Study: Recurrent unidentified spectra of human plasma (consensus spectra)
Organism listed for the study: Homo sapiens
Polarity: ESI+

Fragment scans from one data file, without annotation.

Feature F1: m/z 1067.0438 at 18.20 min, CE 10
# Vs [>50%]
1067.0458
# W [<4%]
253.1089, 330.7614, 404.7973, 414.1417, 463.5593, 654.2156, 748.4978, 895.4319, 1020.1156

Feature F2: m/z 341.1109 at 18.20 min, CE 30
# Vs [>50%]
204.9325, 276.9540, 279.1101, 323.1000
# S [15-50%]
80.9466, 222.9431, 248.9588, 285.1228, 294.9648, 341.1110

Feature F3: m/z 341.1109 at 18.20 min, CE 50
# Vs [>50%]
176.9383
# S [15-50%]
56.9648, 80.9477, 84.9597, 158.9277, 194.9488, 202.9540, 204.9334, 222.9438
# M [4-15%]
186.9226

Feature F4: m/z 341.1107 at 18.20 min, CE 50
# Vs [>50%]
176.9374
# S [15-50%]
56.9634, 84.9584, 158.9267, 194.9481, 202.9532, 204.9325, 222.9432, 225.1012, 285.1229

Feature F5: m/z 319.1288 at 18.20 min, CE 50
# Vs [>50%]
56.9647, 84.9596, 212.0945, 213.1023, 226.0735, 241.0972
# S [15-50%]
198.0786, 227.1178, 240.0895, 255.1127

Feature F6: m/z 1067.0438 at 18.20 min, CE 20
# Vs [>50%]
1067.0450
# M [4-15%]
80.9436, 263.1356, 400.1953, 1001.7639, 1002.0109
# W [<4%]
132.9831, 1063.5404, 1063.7922

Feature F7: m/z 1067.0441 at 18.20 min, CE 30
# Vs [>50%]
110.0673, 263.1356
# S [15-50%]
70.0610, 382.1844, 400.1950
# M [4-15%]
235.1156, 273.1313, 301.1261, 926.7319, 926.9801

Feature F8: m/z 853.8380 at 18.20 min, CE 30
# Vs [>50%]
70.0620, 110.0683, 263.1366
# S [15-50%]
72.0777, 186.1210, 527.7391, 577.2736
# M [4-15%]
264.1403, 528.2408, 577.7755

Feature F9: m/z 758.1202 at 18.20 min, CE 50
# Vs [>50%]
84.0812, 86.0969, 110.0716, 129.1026
# S [15-50%]
70.0655
# M [4-15%]
84.0448, 102.0553, 136.0761, 169.0974, 184.0736

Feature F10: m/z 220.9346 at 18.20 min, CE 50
# Vs [>50%]
55.9342, 56.9646, 174.9849
# S [15-50%]
84.9595, 114.9713, 116.0018, 134.0123
# M [4-15%]
90.9475, 91.0540, 198.0009

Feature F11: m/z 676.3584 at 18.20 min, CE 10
# Vs [>50%]
676.3583
# M [4-15%]
658.1902

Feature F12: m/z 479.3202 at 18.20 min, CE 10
# Vs [>50%]
393.2468, 479.3198
# M [4-15%]
394.2502

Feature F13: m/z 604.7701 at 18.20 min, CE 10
# Vs [>50%]
166.0532, 314.2073, 604.7695
# S [15-50%]
201.1234, 386.1377, 401.2392, 514.1963, 530.2966, 548.3072
# M [4-15%]
329.1168

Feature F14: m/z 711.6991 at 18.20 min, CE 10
# Vs [>50%]
711.8662, 712.0329
# S [15-50%]
711.7002

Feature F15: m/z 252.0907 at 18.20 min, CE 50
# Vs [>50%]
56.9650
# S [15-50%]
199.0642, 201.0798, 217.0748, 229.0747
# M [4-15%]
155.0380, 173.0485, 203.0591, 219.0904, 247.0853

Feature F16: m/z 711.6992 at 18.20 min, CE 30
# Vs [>50%]
70.0647, 110.0709, 263.1386
# S [15-50%]
72.0804, 186.1233
# M [4-15%]
225.0978, 264.1422, 310.1394, 333.1665, 351.1770

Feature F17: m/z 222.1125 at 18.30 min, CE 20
# Vs [>50%]
222.1124
# S [15-50%]
149.0233
# M [4-15%]
177.0070, 199.9966
# W [<4%]
150.0267, 158.9964

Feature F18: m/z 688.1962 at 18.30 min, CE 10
# Vs [>50%]
688.1965
# W [<4%]
686.0274

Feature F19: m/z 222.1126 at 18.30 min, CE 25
# Vs [>50%]
149.0233, 222.1125
# M [4-15%]
177.0070, 199.9966

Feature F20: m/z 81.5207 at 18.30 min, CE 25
# Vs [>50%]
56.9649
# M [4-15%]
54.0339

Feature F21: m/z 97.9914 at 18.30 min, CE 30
# Vs [>50%]
56.9649
# M [4-15%]
55.9345, 72.9372

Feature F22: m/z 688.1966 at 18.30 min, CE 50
# Vs [>50%]
70.0646, 84.0438, 84.0802, 86.0959, 110.0707
# S [15-50%]
101.0704, 102.0544, 129.1017, 173.0915
# M [4-15%]
155.0810

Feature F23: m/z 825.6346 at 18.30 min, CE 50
# Vs [>50%]
70.0644, 84.0801, 86.0957, 110.0706
# S [15-50%]
84.0437, 101.0702, 102.0542, 129.1015, 173.0914, 201.0864

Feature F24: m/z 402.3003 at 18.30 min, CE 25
# Vs [>50%]
402.3001
# W [<4%]
80.9470, 162.1119, 232.9278, 245.1144, 250.9383, 361.0689, 379.0794

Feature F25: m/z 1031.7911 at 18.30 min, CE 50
# Vs [>50%]
86.0940, 110.0689
# S [15-50%]
70.0632, 84.0420, 84.0784, 101.0686, 102.0526, 129.0999, 173.0902, 201.0852

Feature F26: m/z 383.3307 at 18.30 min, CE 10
# Vs [>50%]
383.3306
# W [<4%]
271.1540, 342.1141, 359.9115, 360.2490

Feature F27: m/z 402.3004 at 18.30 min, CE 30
# Vs [>50%]
402.3001
# W [<4%]
80.9469, 90.9756, 162.1116, 171.1371, 232.9275, 250.9380, 357.0757, 361.0688, 385.0751

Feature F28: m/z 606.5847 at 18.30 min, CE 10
# Vs [>50%]
606.5842
# W [<4%]
239.1137

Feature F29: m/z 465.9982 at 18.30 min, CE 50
# Vs [>50%]
329.9971
# S [15-50%]
284.9842, 304.0179, 320.0133, 348.0075, 357.9919, 376.0024, 394.0130, 403.9964, 422.0080

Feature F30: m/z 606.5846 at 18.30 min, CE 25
# Vs [>50%]
239.1140
# S [15-50%]
195.0878, 222.0874, 352.1979, 606.5836
# M [4-15%]
166.0613, 167.0930, 211.1192, 240.1176, 423.2349
